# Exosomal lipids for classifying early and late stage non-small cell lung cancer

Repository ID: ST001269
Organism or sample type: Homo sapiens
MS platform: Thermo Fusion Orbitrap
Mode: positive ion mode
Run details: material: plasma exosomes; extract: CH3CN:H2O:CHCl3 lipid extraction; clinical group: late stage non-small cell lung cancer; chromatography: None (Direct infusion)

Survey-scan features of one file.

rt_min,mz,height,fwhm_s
6.97,607.391,8.5e4,161
7.14,334.310,9.3e4,70
7.14,275.162,8.9e4,91
7.14,624.847,8.5e4,48
7.23,396.384,1.0e5,70
7.23,489.394,1.0e5,86
7.32,874.786,8.1e5,70
7.32,594.509,2.7e5,97
7.32,607.549,1.2e5,48
7.32,565.362,9.3e4,86
7.32,1058.919,8.9e4,43
7.32,252.204,8.2e4,129
7.32,565.450,7.7e4,48
7.32,586.378,7.4e4,59
7.32,199.169,7.4e4,54
7.41,548.504,1.6e6,102
7.41,696.526,1.3e5,108
7.41,807.573,9.5e4,140
7.41,415.254,7.6e4,54
7.50,422.360,8.5e4,59
7.50,644.420,7.5e4,54
7.59,553.459,1.4e5,167
7.59,250.178,1.0e5,178
7.59,595.513,9.7e4,59
7.59,417.218,8.9e4,38
7.59,441.362,8.9e4,231
7.59,513.353,8.7e4,108
7.59,384.223,8.6e4,91
7.59,217.084,8.6e4,210
7.59,683.657,8.5e4,38
7.59,1128.315,7.9e4,113
7.68,249.185,2.4e5,75
7.68,505.425,1.3e5,145
7.68,550.511,1.0e5,97
7.68,986.926,9.8e4,129
7.68,526.361,9.6e4,70
7.68,882.760,9.5e4,253
7.68,757.448,7.9e4,27
7.68,228.232,7.9e4,81
7.77,362.298,9.2e4,183
7.77,582.465,8.8e4,97
7.77,278.211,8.5e4,81
7.86,784.585,5.1e5,81
7.86,442.791,8.0e4,59
7.95,670.468,1.0e5,178
7.95,670.510,9.8e4,237
7.95,547.403,8.8e4,140
7.95,191.107,8.5e4,43
7.95,692.406,8.1e4,70
8.04,698.541,9.0e4,291
8.04,781.555,8.2e4,59
8.04,832.241,8.0e4,91
8.13,322.212,1.1e5,32
8.22,285.170,9.2e4,145
8.22,199.169,9.0e4,81
8.22,809.589,8.9e4,75
8.22,624.236,8.1e4,102
8.22,280.097,7.7e4,38
8.31,985.882,8.6e4,135
8.49,666.434,8.1e4,65
8.58,230.175,1.1e5,312
8.58,318.218,8.0e4,91
8.58,794.606,7.4e4,32
8.67,613.370,6.9e4,43
8.76,784.585,5.7e5,113
8.76,249.185,2.2e5,59
8.76,390.125,9.7e4,102
8.76,908.776,7.9e4,108
8.76,374.098,7.8e4,32
8.85,221.170,9.6e4,54
8.85,644.420,8.3e4,38
8.85,674.672,7.6e4,70
8.85,314.342,7.1e4,27
8.94,874.786,7.9e5,124
8.94,308.134,8.3e4,81
8.94,963.906,8.0e4,70
8.94,701.410,7.9e4,54
9.03,203.107,7.7e4,75
9.30,629.401,9.5e4,86
9.30,607.391,9.2e4,43
9.30,834.754,7.9e4,97
9.30,1210.813,7.7e4,32
9.39,759.221,7.9e4,97
9.57,239.128,3.5e5,102
9.57,299.185,2.9e5,65
9.57,295.190,1.3e5,48
9.57,550.511,9.1e4,32
9.57,257.138,9.0e4,48
9.57,223.169,8.8e4,43
9.57,197.117,8.3e4,27
9.66,251.201,9.5e5,113
9.66,249.185,4.4e5,65
9.66,1058.919,1.3e5,59
9.66,267.195,1.1e5,151
9.66,227.128,1.0e5,27
9.66,533.457,1.0e5,65
9.66,301.214,9.1e4,59
9.66,221.181,9.1e4,27
9.66,696.526,8.4e4,32
9.66,1054.297,6.8e4,38
9.75,280.235,5.3e5,102
9.75,193.159,1.0e5,108
9.75,281.211,8.8e4,27
9.75,223.096,8.1e4,22
9.75,624.847,7.8e4,48
9.84,580.494,1.7e5,210
9.93,607.549,7.4e4,43
10.01,882.760,8.8e4,59
